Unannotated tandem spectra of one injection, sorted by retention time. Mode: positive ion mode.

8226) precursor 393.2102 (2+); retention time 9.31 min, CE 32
mz[375.214]=100, mz[89.060]=11, mz[609.311]=7, mz[133.086]=6, mz[98.297]=6
mz[69.033]=6, mz[331.181]=5

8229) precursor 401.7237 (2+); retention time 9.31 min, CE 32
mz[89.060]=100, mz[247.048]=83, mz[653.336]=66, mz[609.302]=60, mz[69.033]=51
mz[133.086]=44, mz[349.186]=36, mz[565.283]=36, mz[379.176]=32, mz[384.098]=31
mz[230.116]=24, mz[99.044]=23, mz[521.251]=23, mz[233.067]=23, mz[347.165]=23
mz[369.156]=22, mz[280.496]=21, mz[610.301]=21, mz[258.034]=21, mz[229.038]=20
mz[461.538]=19, mz[252.130]=19, mz[69.802]=19, mz[189.041]=18, mz[65.550]=18

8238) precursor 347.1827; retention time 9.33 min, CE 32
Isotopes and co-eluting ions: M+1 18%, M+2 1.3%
mz[347.183]=100, mz[329.172]=3

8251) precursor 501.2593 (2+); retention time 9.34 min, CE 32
mz[501.260]=100, mz[979.533]=13, mz[980.531]=5, mz[89.060]=1, mz[125.304]=1
mz[125.326]=1, mz[133.087]=1, mz[84.081]=1, mz[129.103]=1

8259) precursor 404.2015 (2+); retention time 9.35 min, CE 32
mz[277.052]=100, mz[386.118]=37, mz[278.060]=30, mz[295.063]=19, mz[259.042]=14
mz[260.050]=12, mz[387.124]=10, mz[223.006]=9, mz[331.059]=8, mz[72.937]=8
mz[368.111]=7, mz[305.046]=6, mz[360.097]=5, mz[196.988]=5, mz[369.116]=5
mz[332.070]=4, mz[317.110]=4, mz[372.182]=4, mz[165.971]=4, mz[342.098]=4
mz[144.958]=4, mz[361.110]=4, mz[276.044]=4, mz[306.056]=4, mz[296.069]=4
mz[258.031]=4, mz[292.039]=4, mz[206.002]=4

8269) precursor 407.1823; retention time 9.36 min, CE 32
mz[389.164]=100, mz[371.153]=41, mz[353.143]=14, mz[301.151]=10, mz[345.135]=9
mz[319.161]=9, mz[221.045]=9, mz[327.120]=7, mz[165.022]=7, mz[247.063]=7
mz[245.086]=6, mz[223.063]=6, mz[179.039]=5, mz[261.079]=4, mz[263.095]=4
mz[265.075]=4, mz[239.061]=4, mz[222.057]=3, mz[183.034]=3, mz[219.069]=3

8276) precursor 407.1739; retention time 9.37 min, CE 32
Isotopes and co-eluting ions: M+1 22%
mz[407.174]=100, mz[389.163]=34, mz[371.152]=15, mz[319.158]=4, mz[353.140]=4
mz[247.064]=3, mz[221.048]=3, mz[345.141]=3, mz[301.148]=3, mz[265.075]=2
mz[327.132]=2, mz[239.058]=2, mz[165.023]=2, mz[245.085]=2, mz[219.070]=1
mz[56.965]=1, mz[333.139]=1, mz[375.208]=1, mz[263.097]=1, mz[183.033]=1
mz[179.039]=1

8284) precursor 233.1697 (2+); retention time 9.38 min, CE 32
mz[224.165]=100, mz[201.046]=45, mz[210.167]=36, mz[224.666]=27, mz[173.049]=26
mz[215.158]=22, mz[219.022]=20, mz[167.112]=12, mz[205.011]=10, mz[155.038]=10
mz[84.081]=10, mz[153.115]=7, mz[210.669]=7, mz[201.162]=7, mz[84.960]=7
mz[215.106]=7, mz[173.128]=6, mz[99.080]=6, mz[191.059]=6, mz[215.661]=6
mz[159.117]=5, mz[187.112]=5, mz[119.085]=5, mz[402.302]=4, mz[189.017]=4
mz[55.054]=4, mz[163.112]=4, mz[131.085]=4

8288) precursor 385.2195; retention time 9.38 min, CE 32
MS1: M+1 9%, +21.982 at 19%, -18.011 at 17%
mz[385.220]=100, mz[141.957]=1, mz[73.984]=1

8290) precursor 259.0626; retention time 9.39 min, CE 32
mz[245.047]=100, mz[227.034]=19, mz[243.031]=9, mz[131.086]=8, mz[145.100]=7
mz[84.960]=7, mz[241.159]=6, mz[212.946]=6, mz[218.868]=6, mz[259.059]=5
mz[179.016]=5, mz[72.937]=5, mz[225.021]=5, mz[201.127]=4, mz[143.086]=4
mz[223.147]=4, mz[215.036]=4, mz[128.963]=4, mz[199.149]=4, mz[171.117]=3
mz[117.070]=3, mz[105.070]=3, mz[203.937]=3, mz[157.102]=3, mz[213.958]=3

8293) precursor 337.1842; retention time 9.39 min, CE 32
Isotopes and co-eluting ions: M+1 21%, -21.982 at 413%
mz[277.152]=100, mz[218.869]=46, mz[322.918]=26, mz[220.883]=23, mz[208.883]=20
mz[319.223]=17, mz[258.864]=17, mz[301.219]=15, mz[308.902]=15, mz[202.871]=13
mz[190.873]=13, mz[208.133]=9, mz[287.161]=9, mz[72.937]=8, mz[69.070]=8
mz[242.234]=7

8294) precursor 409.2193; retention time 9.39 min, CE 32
mz[409.222]=100, mz[391.178]=24, mz[347.152]=19, mz[373.166]=10, mz[355.158]=5
mz[233.152]=4, mz[365.143]=3, mz[321.135]=3, mz[329.140]=2, mz[363.151]=2
mz[100.933]=2, mz[339.143]=2, mz[145.938]=2

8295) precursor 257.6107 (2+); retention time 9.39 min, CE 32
mz[242.930]=100, mz[229.075]=51, mz[244.050]=50, mz[84.960]=29, mz[243.050]=24
mz[224.920]=23, mz[243.937]=22, mz[197.133]=22, mz[188.097]=20, mz[216.915]=17
mz[211.066]=16, mz[182.910]=15, mz[55.935]=15, mz[260.941]=15, mz[72.937]=14
mz[243.098]=13, mz[227.452]=13, mz[200.919]=13, mz[131.087]=12, mz[276.067]=11
mz[129.071]=10, mz[248.607]=10, mz[128.964]=10, mz[221.136]=10, mz[143.085]=9
mz[196.925]=9, mz[198.906]=9, mz[122.028]=8

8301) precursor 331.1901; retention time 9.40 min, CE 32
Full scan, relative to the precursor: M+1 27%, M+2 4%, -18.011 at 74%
mz[331.187]=100, mz[313.180]=76, mz[295.170]=36, mz[237.127]=20, mz[277.158]=17
mz[255.139]=14, mz[253.162]=14, mz[285.186]=12, mz[143.086]=11, mz[187.112]=11
mz[271.170]=11, mz[229.122]=11, mz[169.101]=10, mz[171.081]=10, mz[211.112]=10
mz[183.117]=10, mz[173.097]=10, mz[215.106]=10, mz[85.065]=9, mz[185.096]=9
mz[267.176]=8, mz[235.152]=8, mz[81.070]=8, mz[157.101]=8, mz[209.133]=8
mz[195.117]=8, mz[129.070]=8, mz[155.084]=8

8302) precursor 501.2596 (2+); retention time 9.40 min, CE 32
mz[501.260]=100, mz[979.533]=14, mz[980.528]=5, mz[89.060]=1, mz[133.087]=1
mz[125.304]=1, mz[125.430]=1

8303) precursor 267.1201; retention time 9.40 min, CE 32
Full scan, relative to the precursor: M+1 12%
mz[267.119]=100, mz[249.162]=3, mz[209.130]=3, mz[207.111]=2, mz[240.964]=1
mz[249.109]=1, mz[167.084]=1, mz[183.117]=1, mz[81.069]=1, mz[123.080]=1

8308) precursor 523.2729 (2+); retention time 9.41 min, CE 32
mz[523.273]=100, mz[1023.557]=13, mz[1024.560]=6, mz[407.173]=1, mz[130.807]=1
mz[129.101]=1, mz[89.060]=1, mz[113.721]=1, mz[110.072]=1, mz[173.128]=1

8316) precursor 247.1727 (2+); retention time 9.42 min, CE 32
mz[238.168]=100, mz[224.171]=32, mz[238.669]=29, mz[229.163]=21, mz[215.164]=13
mz[167.118]=13, mz[114.103]=12, mz[224.673]=8, mz[70.065]=7, mz[229.662]=7
mz[83.086]=7, mz[215.665]=6, mz[112.087]=5, mz[181.115]=5, mz[216.173]=5
mz[188.124]=5, mz[55.055]=5, mz[99.080]=5, mz[132.079]=5, mz[184.913]=4
mz[159.118]=4, mz[208.152]=4, mz[232.926]=4, mz[110.084]=3, mz[458.300]=3
mz[145.123]=3

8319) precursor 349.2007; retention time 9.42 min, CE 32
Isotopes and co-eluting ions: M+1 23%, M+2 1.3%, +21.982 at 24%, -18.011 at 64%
mz[313.179]=100, mz[331.190]=61, mz[295.169]=54, mz[261.185]=40, mz[277.161]=32
mz[287.163]=25, mz[255.138]=23, mz[183.117]=22, mz[131.085]=20, mz[237.129]=20
mz[173.097]=18, mz[159.117]=17, mz[145.101]=17, mz[143.086]=17, mz[119.086]=17
mz[259.164]=16, mz[215.107]=16, mz[267.175]=15, mz[147.081]=15, mz[85.065]=15
mz[155.087]=15, mz[285.184]=15, mz[271.170]=15, mz[157.101]=14, mz[105.070]=14
mz[253.159]=14, mz[243.175]=14, mz[201.129]=14

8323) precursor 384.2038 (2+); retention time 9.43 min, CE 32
mz[384.204]=100, mz[745.422]=6, mz[212.166]=2, mz[746.421]=2, mz[225.150]=1
mz[366.170]=1, mz[230.175]=1, mz[323.128]=1, mz[194.154]=1, mz[96.043]=1

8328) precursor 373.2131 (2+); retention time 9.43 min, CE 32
mz[89.060]=100, mz[133.086]=58, mz[569.310]=41, mz[613.337]=36, mz[525.285]=33
mz[144.076]=24, mz[177.112]=23, mz[355.188]=16, mz[481.268]=16, mz[391.193]=16
mz[166.091]=15, mz[188.105]=14, mz[303.161]=13, mz[221.142]=11, mz[570.318]=9
mz[614.349]=8, mz[321.128]=7, mz[67.016]=6, mz[657.367]=6, mz[283.174]=6
mz[526.299]=6, mz[724.644]=5, mz[146.919]=4

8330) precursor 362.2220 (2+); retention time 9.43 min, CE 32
mz[89.060]=100, mz[133.086]=80, mz[102.068]=25, mz[177.112]=25, mz[80.054]=21
mz[73.028]=21, mz[124.082]=20, mz[155.100]=13, mz[87.044]=11, mz[146.095]=10
mz[58.042]=9, mz[302.799]=6, mz[485.376]=4, mz[58.332]=4, mz[81.343]=3

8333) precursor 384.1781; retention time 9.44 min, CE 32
mz[212.164]=100, mz[230.175]=46, mz[366.167]=44, mz[194.154]=41, mz[225.149]=41
mz[96.044]=35, mz[323.128]=34

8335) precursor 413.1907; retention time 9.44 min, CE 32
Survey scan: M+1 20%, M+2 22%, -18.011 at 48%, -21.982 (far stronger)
mz[395.181]=100, mz[413.187]=88, mz[377.172]=17, mz[355.187]=5, mz[373.197]=4
mz[297.110]=3, mz[171.040]=3

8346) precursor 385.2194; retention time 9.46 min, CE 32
mz[385.219]=100, mz[367.183]=1

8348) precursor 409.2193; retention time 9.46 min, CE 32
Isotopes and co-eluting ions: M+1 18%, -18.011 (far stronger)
mz[409.223]=100, mz[391.174]=11, mz[347.150]=4, mz[373.165]=4, mz[187.010]=2
mz[283.069]=1, mz[377.126]=1, mz[267.083]=1, mz[132.997]=1, mz[205.020]=1
mz[241.072]=1, mz[359.113]=1, mz[90.900]=1, mz[321.150]=1, mz[339.167]=1
mz[103.882]=1

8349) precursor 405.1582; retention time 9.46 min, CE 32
mz[387.135]=100, mz[335.118]=61, mz[369.119]=39, mz[317.105]=37, mz[373.198]=22
mz[277.053]=21, mz[278.056]=19, mz[279.067]=17, mz[361.110]=17, mz[239.060]=10
mz[72.937]=10, mz[265.077]=8, mz[295.063]=8, mz[331.091]=7, mz[55.934]=7
mz[261.067]=7, mz[296.061]=6, mz[221.042]=6, mz[259.040]=5, mz[303.152]=5
mz[165.023]=4, mz[144.957]=4, mz[297.081]=4, mz[128.962]=4, mz[166.976]=4
mz[349.120]=4, mz[263.039]=4, mz[351.100]=4

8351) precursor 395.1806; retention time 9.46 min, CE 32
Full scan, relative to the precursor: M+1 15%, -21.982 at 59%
mz[375.173]=100, mz[377.143]=15, mz[287.078]=11, mz[393.184]=10, mz[363.150]=8
mz[178.982]=8, mz[359.164]=7, mz[335.159]=7, mz[79.054]=7, mz[377.238]=6
mz[145.100]=6, mz[357.164]=6, mz[267.104]=6, mz[231.020]=5, mz[204.997]=5
mz[129.069]=5

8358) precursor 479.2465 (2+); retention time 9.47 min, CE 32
mz[479.246]=100, mz[935.500]=8, mz[89.060]=8, mz[133.086]=7, mz[110.072]=4
mz[936.510]=3, mz[86.097]=3, mz[461.307]=3, mz[128.070]=2, mz[129.102]=2
mz[177.112]=2, mz[84.080]=2, mz[120.080]=2, mz[111.044]=1, mz[195.085]=1
mz[84.044]=1, mz[87.044]=1, mz[136.076]=1, mz[289.478]=1, mz[70.065]=1
mz[252.165]=1, mz[88.171]=1, mz[248.543]=1, mz[99.045]=1, mz[81.666]=1
mz[85.374]=1

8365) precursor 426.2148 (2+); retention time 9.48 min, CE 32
mz[426.215]=100, mz[829.440]=7, mz[830.445]=2, mz[382.250]=1, mz[106.545]=1
mz[408.139]=1, mz[106.563]=1

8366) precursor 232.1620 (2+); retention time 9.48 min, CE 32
mz[173.113]=100, mz[83.086]=90, mz[84.081]=65, mz[55.055]=64, mz[363.229]=46
mz[234.149]=37, mz[182.117]=35, mz[183.913]=29, mz[319.239]=26, mz[201.045]=19
mz[131.084]=19, mz[173.615]=19, mz[86.097]=19, mz[214.151]=17, mz[143.071]=16
mz[219.029]=14, mz[173.049]=12, mz[174.128]=11, mz[217.953]=11, mz[81.070]=11
mz[84.960]=10, mz[201.923]=10, mz[85.028]=9, mz[199.942]=9, mz[205.013]=9
mz[182.619]=9, mz[159.115]=8, mz[346.205]=8

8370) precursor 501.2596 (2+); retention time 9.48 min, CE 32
mz[501.260]=100, mz[979.531]=11, mz[89.060]=6, mz[980.533]=5, mz[133.086]=3
mz[87.044]=2, mz[111.044]=1, mz[125.304]=1, mz[177.114]=1, mz[113.060]=1
mz[137.060]=1, mz[95.049]=1, mz[434.192]=1, mz[794.174]=1, mz[155.072]=1
mz[123.494]=1, mz[713.013]=1, mz[84.047]=1, mz[447.101]=1, mz[73.245]=1
mz[125.323]=1

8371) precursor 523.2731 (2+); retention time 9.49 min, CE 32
mz[523.273]=100, mz[1023.556]=16, mz[1024.564]=7, mz[89.060]=1, mz[130.807]=1
mz[407.173]=1, mz[133.085]=1, mz[113.721]=1, mz[389.167]=1

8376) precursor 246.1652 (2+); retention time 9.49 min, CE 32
mz[183.912]=100, mz[217.954]=51, mz[199.944]=36, mz[213.959]=34, mz[114.103]=33
mz[196.121]=29, mz[187.115]=24, mz[231.969]=23, mz[83.086]=22, mz[201.923]=22
mz[55.055]=16, mz[203.939]=15, mz[288.196]=15, mz[162.128]=14, mz[185.929]=13
mz[347.245]=9, mz[81.070]=8, mz[167.918]=6, mz[165.901]=6, mz[168.925]=6
mz[187.618]=5, mz[183.875]=5, mz[196.621]=5, mz[55.935]=5, mz[219.934]=4
mz[70.065]=4, mz[237.161]=4, mz[109.065]=4

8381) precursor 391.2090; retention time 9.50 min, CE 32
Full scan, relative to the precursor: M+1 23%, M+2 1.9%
mz[391.209]=100, mz[373.198]=5

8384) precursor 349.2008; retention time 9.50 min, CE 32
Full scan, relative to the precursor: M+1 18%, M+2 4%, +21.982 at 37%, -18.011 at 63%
mz[349.196]=100, mz[313.180]=84, mz[331.190]=61, mz[295.169]=52, mz[277.158]=35
mz[261.186]=28, mz[237.129]=19, mz[169.101]=19, mz[131.086]=18, mz[259.168]=18
mz[183.118]=18, mz[287.167]=18, mz[255.138]=18, mz[271.171]=18, mz[147.081]=17
mz[173.097]=17, mz[145.101]=17, mz[253.159]=17, mz[81.070]=17, mz[119.085]=17
mz[285.184]=16, mz[85.065]=16, mz[215.107]=15, mz[159.117]=14, mz[303.195]=14
mz[157.102]=14, mz[267.174]=14, mz[143.086]=14

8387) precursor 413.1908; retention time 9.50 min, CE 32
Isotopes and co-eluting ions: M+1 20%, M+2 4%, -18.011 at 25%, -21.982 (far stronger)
mz[395.181]=100, mz[413.190]=79, mz[377.171]=20, mz[373.198]=4, mz[297.106]=3
mz[355.188]=3, mz[171.040]=3

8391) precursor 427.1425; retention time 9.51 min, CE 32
mz[409.134]=100, mz[395.133]=99, mz[187.007]=32, mz[377.119]=23, mz[413.144]=22
mz[351.107]=21, mz[283.066]=18, mz[341.105]=16, mz[391.119]=16, mz[205.019]=14
mz[359.108]=13, mz[427.138]=12, mz[132.996]=11, mz[333.094]=10, mz[191.002]=9
mz[175.007]=9, mz[323.096]=9, mz[142.979]=7, mz[225.023]=7, mz[172.990]=7
mz[281.052]=7, mz[369.116]=7, mz[407.119]=7, mz[327.086]=6, mz[186.000]=6
mz[189.022]=6, mz[307.073]=6, mz[176.985]=5

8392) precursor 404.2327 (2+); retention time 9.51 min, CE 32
mz[277.052]=100, mz[386.119]=43, mz[278.060]=28, mz[387.125]=24, mz[259.042]=22
mz[295.063]=19, mz[404.235]=18, mz[260.051]=13, mz[331.061]=11, mz[305.047]=10
mz[223.005]=10, mz[368.110]=9, mz[369.114]=9, mz[196.989]=8, mz[72.937]=8
mz[361.109]=7, mz[343.098]=6, mz[165.971]=5, mz[89.060]=5, mz[144.958]=5
mz[342.095]=5, mz[306.055]=5, mz[258.034]=5, mz[360.106]=4, mz[294.055]=4
mz[276.044]=4, mz[194.975]=4, mz[332.062]=4

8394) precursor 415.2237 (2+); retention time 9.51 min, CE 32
mz[397.195]=100, mz[377.170]=45, mz[395.183]=27, mz[379.185]=24, mz[89.059]=20
mz[375.177]=17, mz[359.159]=11, mz[69.034]=11, mz[609.304]=9, mz[407.181]=9
mz[653.335]=8, mz[133.086]=7, mz[347.163]=7, mz[389.163]=6, mz[697.360]=6
mz[565.290]=5, mz[405.130]=5, mz[99.044]=5, mz[391.187]=4, mz[766.863]=4
mz[75.486]=3, mz[79.055]=3, mz[95.086]=3, mz[129.306]=3

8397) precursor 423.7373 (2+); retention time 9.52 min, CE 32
mz[405.136]=100, mz[387.125]=45, mz[406.139]=23, mz[369.115]=21, mz[388.128]=10
mz[361.110]=10, mz[343.099]=8, mz[317.123]=6, mz[279.069]=5, mz[277.054]=5
mz[261.062]=4, mz[370.116]=4, mz[263.037]=3, mz[335.133]=3

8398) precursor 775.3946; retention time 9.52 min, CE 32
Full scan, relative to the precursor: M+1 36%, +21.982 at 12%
mz[407.174]=100, mz[389.163]=20, mz[371.153]=8, mz[265.074]=4

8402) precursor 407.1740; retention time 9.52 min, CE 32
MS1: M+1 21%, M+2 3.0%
mz[407.175]=100, mz[389.164]=35, mz[371.153]=14, mz[265.076]=7, mz[221.048]=6
mz[263.096]=4, mz[283.084]=4, mz[239.059]=4, mz[181.018]=3, mz[319.160]=3
mz[247.063]=3, mz[165.023]=3, mz[245.086]=3, mz[353.142]=3, mz[183.033]=3
mz[301.152]=2, mz[199.028]=2, mz[345.140]=2, mz[327.121]=2, mz[223.065]=2
mz[56.965]=2, mz[222.057]=1, mz[193.018]=1, mz[185.011]=1, mz[179.040]=1
mz[219.071]=1, mz[205.055]=1, mz[197.049]=1

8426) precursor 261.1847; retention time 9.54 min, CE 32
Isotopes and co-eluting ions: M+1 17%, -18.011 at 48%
mz[261.183]=100, mz[243.176]=16, mz[133.101]=13, mz[119.086]=13, mz[95.086]=11
mz[225.164]=11, mz[201.164]=11, mz[159.116]=9, mz[145.101]=9, mz[105.070]=8
mz[147.117]=8, mz[131.086]=8, mz[81.070]=6, mz[91.054]=6, mz[93.070]=6
mz[219.114]=6, mz[121.101]=6, mz[199.149]=5, mz[149.097]=5, mz[185.132]=5
mz[117.070]=5, mz[107.085]=4, mz[183.117]=4, mz[161.099]=4, mz[169.101]=4
mz[179.109]=4, mz[215.140]=4, mz[79.054]=4

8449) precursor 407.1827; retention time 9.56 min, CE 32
mz[389.163]=100, mz[371.153]=37, mz[265.074]=21, mz[221.047]=20, mz[181.017]=12
mz[165.023]=11, mz[319.158]=11, mz[263.098]=10, mz[247.063]=10, mz[245.086]=10
mz[353.143]=9, mz[239.059]=8, mz[301.150]=7, mz[283.085]=7, mz[345.137]=7
mz[327.122]=7, mz[223.064]=6, mz[219.069]=6, mz[183.033]=6, mz[56.965]=5
mz[179.038]=5, mz[261.078]=5, mz[199.028]=5, mz[193.017]=4, mz[191.037]=4
mz[207.070]=4, mz[222.057]=4, mz[205.053]=3

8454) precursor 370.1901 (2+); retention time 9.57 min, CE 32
mz[389.164]=100, mz[407.179]=15, mz[390.169]=15, mz[297.186]=12, mz[315.198]=12
mz[95.086]=9, mz[319.160]=7, mz[121.101]=6, mz[119.086]=6, mz[213.128]=6
mz[109.102]=6, mz[389.277]=5, mz[93.070]=5, mz[301.148]=5, mz[81.070]=5
mz[333.207]=4, mz[131.085]=4, mz[145.101]=4, mz[316.201]=4, mz[261.187]=4
mz[161.133]=3, mz[91.054]=3, mz[197.132]=3, mz[189.090]=3, mz[173.097]=3
mz[159.117]=3, mz[133.100]=3

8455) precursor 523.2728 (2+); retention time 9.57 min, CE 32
mz[523.273]=100, mz[1023.557]=14, mz[1024.560]=6, mz[407.173]=3, mz[89.060]=1
mz[133.086]=1, mz[130.806]=1, mz[113.719]=1, mz[130.831]=1

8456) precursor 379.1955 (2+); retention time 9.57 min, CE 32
mz[379.190]=100, mz[389.165]=63, mz[377.182]=33, mz[361.178]=32, mz[407.177]=22
mz[371.155]=16, mz[359.166]=10, mz[121.101]=10, mz[93.070]=10, mz[315.195]=9
mz[297.184]=8, mz[352.177]=7, mz[323.157]=6, mz[145.102]=6, mz[642.496]=6
mz[390.168]=6, mz[58.973]=6, mz[261.176]=6, mz[81.071]=5, mz[72.374]=5
mz[560.843]=5, mz[81.790]=5

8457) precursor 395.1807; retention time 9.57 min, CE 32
mz[377.234]=100, mz[377.165]=77, mz[375.174]=76, mz[359.166]=63, mz[178.983]=14
mz[269.115]=14

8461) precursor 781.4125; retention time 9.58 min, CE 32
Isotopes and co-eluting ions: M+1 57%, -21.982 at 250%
mz[413.189]=100, mz[409.189]=65, mz[410.193]=52, mz[395.183]=42, mz[411.183]=41
mz[393.165]=17, mz[377.168]=13, mz[391.179]=11, mz[375.169]=10, mz[415.207]=10
mz[392.182]=10, mz[412.180]=6, mz[373.183]=5, mz[110.071]=4, mz[86.097]=4
mz[302.809]=4, mz[404.783]=4, mz[81.905]=3

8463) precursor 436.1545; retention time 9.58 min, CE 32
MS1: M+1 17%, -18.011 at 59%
mz[277.053]=100, mz[386.115]=74, mz[418.148]=51, mz[404.132]=47, mz[392.235]=40
mz[55.935]=25, mz[238.106]=21, mz[381.303]=20, mz[84.081]=19, mz[390.260]=18
mz[52.959]=14

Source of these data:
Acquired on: Thermo Q Exactive HF-X Orbitrap
Preparation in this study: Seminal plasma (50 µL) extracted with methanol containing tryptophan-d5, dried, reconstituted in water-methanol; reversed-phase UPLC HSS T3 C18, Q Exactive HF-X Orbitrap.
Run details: run type: pooled QC; chromatography: Reversed phase; Acquity UPLC HSS T3 C18 (100 x 2.1mm, 1.8um); material: Seminal plasma
Project: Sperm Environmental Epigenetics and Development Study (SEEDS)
